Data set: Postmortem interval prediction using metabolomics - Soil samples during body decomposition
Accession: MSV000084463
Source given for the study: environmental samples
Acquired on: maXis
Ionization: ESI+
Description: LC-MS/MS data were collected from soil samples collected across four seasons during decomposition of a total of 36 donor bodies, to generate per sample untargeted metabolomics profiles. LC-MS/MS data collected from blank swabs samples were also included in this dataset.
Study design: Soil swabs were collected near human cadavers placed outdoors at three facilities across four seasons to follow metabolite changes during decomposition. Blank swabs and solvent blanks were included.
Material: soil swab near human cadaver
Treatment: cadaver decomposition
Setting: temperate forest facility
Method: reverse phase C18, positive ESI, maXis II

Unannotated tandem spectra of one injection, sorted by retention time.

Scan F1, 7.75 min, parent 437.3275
435.383 / 17
435.280 / 31
435.242 / 24
435.112 / 18
421.348 / 21
403.264 / 17
399.303 / 17
393.314 / 19
392.351 / 18
380.288 / 19
373.296 / 18
339.234 / 18
324.281 / 40
322.051 / 19
312.243 / 21
311.266 / 100
311.218 / 33
297.240 / 20
296.236 / 25
279.235 / 18
267.202 / 17
259.212 / 23
259.168 / 19
222.153 / 21
217.196 / 31
205.162 / 20
201.152 / 17
199.124 / 27
177.159 / 22
173.130 / 23
157.099 / 23
153.105 / 17
147.120 / 20
125.096 / 18
109.101 / 21
93.070 / 16

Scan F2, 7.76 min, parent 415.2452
415.245 / 100
413.378 / 10
413.324 / 34
399.291 / 19
397.397 / 6
397.324 / 8
397.241 / 7
396.350 / 6
395.329 / 8
381.317 / 8
372.334 / 7
367.290 / 9
355.294 / 11
353.298 / 6
351.311 / 9
310.288 / 11
310.252 / 7
309.268 / 19
296.221 / 10
287.204 / 7
283.156 / 8
259.156 / 13
242.176 / 6
241.195 / 9
237.174 / 13
234.222 / 7
227.078 / 9
195.142 / 9
193.149 / 8
191.164 / 10
175.087 / 15
163.071 / 9
157.037 / 9
156.107 / 10
124.115 / 9
121.062 / 7

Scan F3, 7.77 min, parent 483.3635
483.364 / 100
481.326 / 16
481.130 / 3
468.269 / 2
462.304 / 2
445.345 / 3
421.160 / 2
372.291 / 3
361.294 / 3
349.173 / 3
323.260 / 2
310.282 / 3
303.265 / 2
270.081 / 2
239.235 / 3
239.148 / 2
227.116 / 10
211.040 / 3
207.101 / 2
199.090 / 3
192.108 / 2
189.113 / 7
189.082 / 5
179.117 / 3
179.087 / 2
177.113 / 3
137.119 / 3
133.067 / 3
129.048 / 3
125.094 / 2
125.072 / 7
109.100 / 3
109.056 / 3
107.093 / 3
97.093 / 7
93.076 / 3

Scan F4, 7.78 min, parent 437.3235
435.338 / 51
435.239 / 28
421.415 / 29
421.353 / 38
420.334 / 35
419.351 / 33
418.343 / 58
417.324 / 47
399.345 / 40
396.282 / 45
376.330 / 46
371.314 / 39
341.226 / 40
325.279 / 40
324.269 / 36
311.258 / 100
303.221 / 50
293.238 / 29
279.243 / 36
263.145 / 35
261.190 / 33
257.229 / 30
253.203 / 38
250.155 / 32
235.067 / 46
227.164 / 28
217.175 / 42
215.184 / 38
189.126 / 46
187.114 / 49
179.170 / 28
175.138 / 50
173.137 / 65
163.147 / 38
156.971 / 41
121.104 / 40

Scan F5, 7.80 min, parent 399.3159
399.311 / 100
397.344 / 10
397.302 / 27
397.250 / 11
396.487 / 6
383.295 / 7
382.347 / 8
382.317 / 12
380.280 / 5
377.269 / 9
354.286 / 23
339.213 / 15
286.232 / 10
285.214 / 11
279.267 / 11
275.262 / 10
251.200 / 9
242.177 / 7
237.215 / 8
213.073 / 9
201.185 / 9
177.165 / 8
175.114 / 9
157.103 / 12
144.076 / 16
127.105 / 14
98.092 / 9
81.071 / 13

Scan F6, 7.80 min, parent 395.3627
393.854 / 29
393.355 / 71
393.310 / 49
393.188 / 66
379.356 / 51
377.328 / 66
375.278 / 47
375.048 / 46
367.335 / 65
347.357 / 66
341.304 / 33
338.091 / 52
337.133 / 54
333.297 / 53
316.310 / 51
265.166 / 100
264.250 / 66
255.212 / 52
243.216 / 54
221.155 / 58
217.170 / 85
207.205 / 54
203.186 / 51
201.158 / 65
188.156 / 70
179.189 / 57
171.114 / 66
161.138 / 62
155.011 / 82
147.113 / 86
111.046 / 73
107.089 / 86
105.064 / 41
95.954 / 14
93.074 / 19
91.055 / 79

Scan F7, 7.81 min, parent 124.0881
124.089 / 100
124.035 / 11
124.016 / 17

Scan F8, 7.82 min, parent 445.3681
443.334 / 100
429.331 / 15
428.931 / 16
427.352 / 43
426.341 / 17
425.294 / 12
409.352 / 20
389.174 / 16
345.271 / 12
344.175 / 13
313.266 / 12
303.236 / 13
297.288 / 13
297.231 / 18
295.236 / 12
286.231 / 16
277.024 / 14
275.275 / 11
275.178 / 11
269.196 / 20
253.169 / 17
247.243 / 19
247.170 / 15
245.156 / 14
245.129 / 13
239.189 / 11
233.143 / 14
227.174 / 15
205.126 / 11
187.157 / 15
177.136 / 12
169.085 / 11
149.125 / 20
135.082 / 12
125.099 / 14
91.060 / 14

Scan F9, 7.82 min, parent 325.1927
325.195 / 100
323.271 / 4
307.142 / 4
305.318 / 4
285.295 / 5
283.267 / 16
273.257 / 7
265.261 / 8
261.136 / 7
255.238 / 4
247.240 / 5
239.184 / 6
181.168 / 2
171.145 / 6
170.193 / 8
167.141 / 5
139.112 / 5
127.069 / 7
113.100 / 4

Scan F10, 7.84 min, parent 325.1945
323.200 / 54
305.302 / 66
271.231 / 54
247.232 / 100
243.206 / 70
217.078 / 49
199.169 / 51
189.164 / 16
99.083 / 59
95.087 / 73

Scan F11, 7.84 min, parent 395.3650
395.370 / 100
393.347 / 10
393.269 / 9
357.277 / 9
340.311 / 8
328.330 / 9
320.173 / 10
295.216 / 10
287.279 / 10
285.260 / 12
283.238 / 8
261.256 / 10
255.176 / 9
243.213 / 10
221.228 / 12
217.165 / 9
214.167 / 11
205.179 / 7
201.166 / 12
190.166 / 9
187.145 / 18
177.156 / 11
173.128 / 9
163.150 / 7
161.125 / 10
159.116 / 10
139.142 / 10
134.111 / 8
133.101 / 7
123.124 / 8
121.104 / 12
109.090 / 9
105.064 / 7
95.086 / 9
95.045 / 12
81.065 / 12

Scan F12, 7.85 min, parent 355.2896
353.293 / 30
353.262 / 15
353.205 / 24
350.210 / 9
349.312 / 14
339.235 / 13
336.320 / 16
332.307 / 47
331.320 / 34
331.291 / 100
331.256 / 22
319.296 / 18
314.302 / 7
313.290 / 22
313.249 / 5
281.230 / 27
269.128 / 12
255.182 / 21
255.079 / 17
225.115 / 25
215.145 / 13
213.049 / 21
209.198 / 15
185.098 / 4
177.169 / 20
147.130 / 19
113.097 / 22
111.118 / 16
107.081 / 13
99.039 / 28
81.069 / 20

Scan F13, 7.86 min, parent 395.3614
393.295 / 69
379.334 / 80
291.209 / 73
288.280 / 48
284.335 / 53
273.249 / 63
261.238 / 77
255.209 / 99
247.243 / 59
243.202 / 83
241.191 / 45
235.235 / 47
234.233 / 44
231.199 / 51
228.167 / 53
227.176 / 54
216.132 / 48
213.150 / 55
205.191 / 69
201.148 / 57
199.142 / 58
193.114 / 59
177.170 / 60
175.149 / 50
173.122 / 55
171.100 / 51
165.168 / 57
160.119 / 56
159.117 / 90
145.100 / 50
131.089 / 60
111.122 / 62
109.092 / 51
97.107 / 60
95.087 / 100
95.057 / 66

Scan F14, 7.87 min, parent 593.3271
593.328 / 100
591.393 / 11
591.326 / 18
563.717 / 5
555.435 / 4
552.840 / 5
538.274 / 7
537.269 / 22
537.225 / 9
514.372 / 5
493.400 / 5
489.059 / 5
481.202 / 4
463.104 / 6
455.330 / 6
370.230 / 5
349.232 / 5
331.199 / 4
310.206 / 5
299.273 / 4
297.230 / 4
294.237 / 6
293.214 / 5
281.199 / 5
280.233 / 5
263.116 / 5
257.153 / 4
251.239 / 5
251.121 / 5
248.234 / 5
234.164 / 6
193.155 / 7
181.074 / 5
179.063 / 5
169.114 / 4
101.045 / 6

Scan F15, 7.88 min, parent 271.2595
251.242 / 84
209.180 / 65
201.185 / 100
149.126 / 97
103.075 / 51

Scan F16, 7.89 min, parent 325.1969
325.192 / 100
323.190 / 17
307.201 / 8
139.139 / 10
121.102 / 9
83.042 / 8

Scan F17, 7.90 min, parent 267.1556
251.196 / 62
224.063 / 76
101.097 / 100
83.086 / 54

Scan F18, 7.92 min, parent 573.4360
573.432 / 100
571.432 / 8
571.361 / 10
557.443 / 5
554.430 / 5
498.305 / 6
497.353 / 5
496.381 / 6
469.388 / 5
450.366 / 6
425.322 / 5
417.214 / 8
412.346 / 7
338.113 / 8
337.103 / 18
325.260 / 5
299.263 / 6
283.244 / 9
281.182 / 8
273.146 / 5
261.108 / 8
255.004 / 10
240.193 / 6
227.187 / 5
227.113 / 9
225.113 / 6
219.165 / 5
209.127 / 5
195.058 / 7
184.136 / 6
177.106 / 5
169.120 / 5
167.077 / 7
163.029 / 5
124.109 / 7
123.082 / 8

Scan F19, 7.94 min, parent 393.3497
393.350 / 100
391.286 / 12
391.196 / 11
379.303 / 7
373.328 / 9
337.260 / 7
326.297 / 8
325.185 / 8
309.228 / 9
297.236 / 12
296.119 / 10
295.192 / 9
284.331 / 10
281.234 / 14
251.164 / 13
251.103 / 8
249.263 / 9
243.202 / 14
235.237 / 8
215.176 / 21
213.165 / 10
212.149 / 9
201.158 / 9
199.126 / 11
195.122 / 10
189.153 / 19
185.117 / 12
170.102 / 12
159.121 / 23
157.096 / 35
149.024 / 13
143.072 / 12
139.155 / 8
121.099 / 18
119.071 / 11
108.087 / 11

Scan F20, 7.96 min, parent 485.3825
485.385 / 100
483.389 / 4
483.353 / 7
483.282 / 3
482.404 / 3
482.369 / 4
467.171 / 5
466.376 / 3
465.278 / 3
448.314 / 4
447.366 / 3
423.304 / 3
423.207 / 3
383.264 / 3
379.343 / 4
350.267 / 3
333.233 / 3
301.136 / 3
299.257 / 3
293.200 / 3
281.224 / 3
263.236 / 4
261.112 / 4
249.192 / 4
229.023 / 5
211.135 / 5
205.134 / 3
199.126 / 4
187.146 / 3
171.105 / 6
171.032 / 3
167.100 / 4
157.845 / 4
155.087 / 4
109.081 / 3
107.077 / 5

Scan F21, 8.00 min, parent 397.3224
397.328 / 100
395.367 / 32
395.326 / 17
394.106 / 6
379.317 / 8
379.144 / 2
377.384 / 5
363.351 / 5
348.304 / 6
339.318 / 4
337.098 / 9
336.331 / 4
325.283 / 4
322.304 / 5
320.400 / 2
283.224 / 6
267.183 / 7
255.206 / 6
241.200 / 12
239.171 / 8
215.174 / 9
206.197 / 4
197.128 / 7
187.141 / 6
186.070 / 2
162.147 / 7
149.864 / 7
147.107 / 12
145.091 / 7
121.108 / 8
111.099 / 8

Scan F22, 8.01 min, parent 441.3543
441.349 / 100
439.356 / 45
439.325 / 48
439.277 / 11
425.359 / 19
425.161 / 11
424.224 / 12
423.331 / 28
407.399 / 15
397.328 / 13
383.324 / 27
379.215 / 16
365.145 / 12
343.277 / 11
341.248 / 10
332.220 / 13
329.254 / 12
320.246 / 16
315.233 / 13
299.226 / 10
291.307 / 12
276.156 / 16
269.219 / 11
239.146 / 19
233.085 / 25
225.162 / 14
206.163 / 15
191.175 / 16
189.104 / 19
159.109 / 14
153.095 / 13
141.078 / 14
139.102 / 10
125.134 / 15
123.097 / 14
98.984 / 15

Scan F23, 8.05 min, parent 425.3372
425.335 / 100
423.367 / 15
423.322 / 36
423.239 / 24
410.344 / 16
409.296 / 15
408.330 / 18
408.252 / 17
405.366 / 23
405.343 / 18
385.282 / 19
369.316 / 20
325.022 / 16
324.279 / 14
287.187 / 14
269.235 / 14
268.227 / 18
265.221 / 15
264.258 / 15
252.176 / 17
247.241 / 15
247.147 / 18
244.224 / 19
230.138 / 15
225.196 / 18
223.126 / 20
205.157 / 17
199.135 / 17
192.185 / 17
192.114 / 14
187.088 / 23
180.995 / 23
173.076 / 18
169.076 / 14
143.055 / 15
125.054 / 16

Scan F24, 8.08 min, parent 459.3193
459.322 / 100
457.362 / 20
457.300 / 3
456.311 / 3
440.363 / 5
440.333 / 5
439.347 / 14
439.261 / 3
413.357 / 3
412.374 / 4
411.370 / 4
411.341 / 3
394.360 / 3
393.350 / 3
350.308 / 3
341.244 / 3
312.232 / 3
303.221 / 3
302.210 / 3
301.195 / 3
281.239 / 3
279.234 / 3
269.214 / 3
249.177 / 5
243.184 / 4
239.213 / 3
232.179 / 3
230.203 / 3
203.181 / 3
193.123 / 3
179.100 / 5
165.162 / 3
135.104 / 3
121.104 / 3
95.086 / 7
95.058 / 3

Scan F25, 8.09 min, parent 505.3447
505.350 / 100
503.386 / 4
503.340 / 7
491.363 / 3
487.396 / 3
483.033 / 2
482.591 / 1
482.373 / 2
482.323 / 3
481.376 / 7
481.346 / 4
481.301 / 8
471.460 / 4
471.272 / 3
465.376 / 4
464.358 / 12
463.337 / 12
463.276 / 8
457.487 / 3
442.410 / 1
439.964 / 3
428.229 / 2
335.068 / 2
313.208 / 6
312.284 / 3
311.121 / 3
309.278 / 3
307.056 / 4
289.162 / 2
233.147 / 5
224.193 / 4
205.083 / 4
199.169 / 5
190.078 / 4
187.105 / 3
161.106 / 4

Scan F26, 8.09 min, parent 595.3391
595.343 / 100
593.465 / 8
593.411 / 17
593.344 / 11
592.481 / 7
584.905 / 8
574.486 / 6
541.474 / 7
541.258 / 6
540.268 / 7
539.255 / 7
505.362 / 8
471.310 / 6
465.219 / 8
461.358 / 6
440.315 / 6
437.322 / 6
429.268 / 6
412.359 / 6
376.214 / 9
337.155 / 6
316.227 / 7
315.296 / 7
315.113 / 7
313.268 / 7
297.232 / 8
283.163 / 6
273.269 / 6
249.074 / 6
221.081 / 7
209.097 / 6
151.117 / 8
147.102 / 7
127.111 / 9
117.064 / 8
113.110 / 6

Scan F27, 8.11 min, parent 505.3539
505.352 / 100
503.808 / 3
503.338 / 17
503.244 / 2
487.410 / 12
487.353 / 6
481.356 / 9
481.317 / 8
471.046 / 2
468.370 / 4
449.251 / 6
445.361 / 5
433.289 / 8
428.394 / 9
421.270 / 6
419.313 / 7
358.243 / 8
353.317 / 8
343.137 / 11
309.247 / 8
291.225 / 10
289.203 / 11
219.218 / 7
199.135 / 9
189.110 / 10
150.141 / 12
143.109 / 15
93.070 / 9

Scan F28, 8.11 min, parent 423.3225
421.339 / 100
421.282 / 23
408.351 / 15
407.371 / 18
407.340 / 15
406.356 / 21
405.309 / 17
403.349 / 21
367.164 / 18
327.225 / 21
325.208 / 16
311.276 / 16
295.210 / 16
293.107 / 17
270.222 / 36
269.230 / 26
245.234 / 17
239.150 / 17
237.040 / 17
230.197 / 17
219.174 / 17
215.177 / 14
205.156 / 14
203.132 / 17
201.168 / 17
191.176 / 14
191.163 / 15
180.989 / 96
177.160 / 28
167.090 / 15
161.133 / 28
159.117 / 16
149.126 / 17
147.915 / 16
118.108 / 24
95.085 / 16

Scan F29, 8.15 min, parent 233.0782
233.078 / 100
233.050 / 18
233.026 / 10

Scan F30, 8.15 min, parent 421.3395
419.368 / 40
419.294 / 60
403.354 / 45
402.305 / 40
367.184 / 88
349.172 / 100
341.256 / 40
323.279 / 49
293.113 / 52
284.261 / 89
283.236 / 58
281.184 / 41
271.127 / 42
269.227 / 52
265.185 / 70
257.227 / 85
246.189 / 45
243.179 / 43
233.049 / 50
217.182 / 43
216.189 / 48
215.174 / 57
213.149 / 50
211.080 / 42
205.159 / 68
203.180 / 63
193.155 / 40
191.163 / 42
180.982 / 83
175.154 / 42
171.118 / 40
162.965 / 42
109.090 / 40
98.980 / 40
95.085 / 54
91.056 / 76

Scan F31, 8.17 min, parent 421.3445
421.349 / 100
419.347 / 14
405.339 / 6
403.345 / 8
391.239 / 6
387.314 / 6
379.299 / 7
377.207 / 8
375.365 / 11
324.268 / 10
322.260 / 7
311.131 / 7
311.095 / 7
293.221 / 7
283.251 / 6
280.229 / 8
269.228 / 6
255.209 / 7
247.142 / 7
243.219 / 8
241.204 / 7
221.123 / 8
219.209 / 9
215.178 / 11
205.163 / 12
191.186 / 10
191.163 / 8
189.165 / 17
181.999 / 8
180.992 / 26
176.007 / 7
173.134 / 8
163.071 / 6
162.976 / 9
159.120 / 9
147.112 / 7

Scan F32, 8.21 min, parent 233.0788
233.079 / 100
216.084 / 13
93.072 / 12

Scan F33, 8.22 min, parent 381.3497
381.345 / 100
379.312 / 5
363.323 / 7
361.216 / 5
344.347 / 5
299.239 / 5
283.250 / 5
276.264 / 6
275.281 / 9
273.263 / 5
261.255 / 9
253.199 / 7
247.238 / 5
241.189 / 5
239.119 / 5
239.085 / 6
233.228 / 6
219.218 / 5
213.169 / 14
199.143 / 10
179.186 / 5
173.130 / 18
165.161 / 6
160.123 / 5
159.118 / 11
157.084 / 9
147.083 / 6
145.106 / 9
133.103 / 7
131.085 / 6
121.052 / 5
107.088 / 6
107.061 / 6
100.073 / 6
98.984 / 40
91.056 / 6

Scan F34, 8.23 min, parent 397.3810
395.383 / 50
395.349 / 86
395.315 / 100
395.264 / 34
378.352 / 33
353.195 / 39
350.356 / 33
343.346 / 34
313.276 / 40
261.256 / 50
257.232 / 35
253.091 / 35
244.193 / 36
243.212 / 38
237.252 / 31
219.213 / 40
189.161 / 39
179.111 / 47
175.163 / 33
175.144 / 29
175.092 / 32
173.122 / 35
162.143 / 34
161.131 / 77
147.120 / 45
136.119 / 48
135.116 / 31
135.084 / 33
133.102 / 60
123.112 / 32
119.085 / 38
109.103 / 56
109.083 / 40
107.089 / 62
98.987 / 40
95.085 / 71

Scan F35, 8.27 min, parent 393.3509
391.344 / 12
391.296 / 15
375.333 / 8
373.365 / 12
349.290 / 19
309.258 / 18
297.276 / 6
295.246 / 23
281.204 / 16
275.206 / 18
273.253 / 16
269.237 / 25
253.195 / 100
247.246 / 20
243.211 / 15
239.184 / 19
227.184 / 41
201.171 / 11
201.153 / 12
191.183 / 20
187.117 / 15
171.091 / 15
161.122 / 8
159.116 / 32
157.921 / 5
157.102 / 20
151.093 / 18
147.100 / 21
139.144 / 29
133.099 / 6
131.090 / 18
83.087 / 18
83.077 / 16

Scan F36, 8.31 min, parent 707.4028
707.393 / 100
705.513 / 5
705.436 / 5
705.404 / 5
652.322 / 5
651.334 / 9
651.272 / 4
578.257 / 4
577.269 / 7
551.263 / 4
541.403 / 6
539.348 / 4
532.383 / 4
521.203 / 4
521.136 / 6
507.390 / 4
378.198 / 7
369.269 / 4
369.082 / 4
365.126 / 5
337.079 / 4
292.213 / 5
291.220 / 17
257.193 / 5
243.217 / 6
233.165 / 7
215.147 / 5
204.116 / 4
176.138 / 5
175.130 / 34
133.083 / 4
118.097 / 7
117.088 / 14
116.079 / 5
115.072 / 18
87.029 / 5

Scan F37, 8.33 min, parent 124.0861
124.088 / 100
123.088 / 17
123.045 / 5

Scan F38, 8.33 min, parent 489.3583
489.353 / 100
487.549 / 7
487.407 / 8
487.361 / 25
487.319 / 10
487.259 / 9
486.393 / 16
484.266 / 2
475.332 / 7
451.319 / 7
447.342 / 5
432.400 / 7
432.220 / 4
411.368 / 20
411.310 / 7
326.301 / 5
319.181 / 9
304.247 / 7
304.201 / 7
303.227 / 10
302.023 / 7
236.141 / 12
235.124 / 9
234.112 / 16
234.087 / 7
233.116 / 97
219.071 / 12
211.095 / 9
189.076 / 6
167.072 / 8
155.104 / 13
109.116 / 3

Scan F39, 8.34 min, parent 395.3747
395.369 / 100
393.671 / 3
393.370 / 9
393.302 / 98
393.186 / 8
392.814 / 11
390.865 / 5
377.310 / 3
337.089 / 10
329.320 / 9
323.256 / 4
309.248 / 10
297.228 / 5
279.179 / 10
275.249 / 7
256.202 / 12
250.172 / 13
247.210 / 12
239.192 / 11
190.151 / 10
185.157 / 13
185.130 / 14
183.115 / 9
165.177 / 16
161.136 / 19
160.106 / 11
159.117 / 11
158.099 / 13
145.085 / 9
139.107 / 19
135.112 / 13
111.095 / 17
99.118 / 13
97.099 / 19
85.094 / 11
81.068 / 15

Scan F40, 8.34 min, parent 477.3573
477.351 / 100
475.405 / 9
475.375 / 15
475.319 / 7
449.453 / 10
441.356 / 9
437.371 / 3
437.330 / 25
437.266 / 8
435.306 / 15
379.300 / 6
367.335 / 7
307.119 / 12
251.195 / 12
236.042 / 6
223.105 / 9
158.082 / 8
97.065 / 16
81.079 / 9
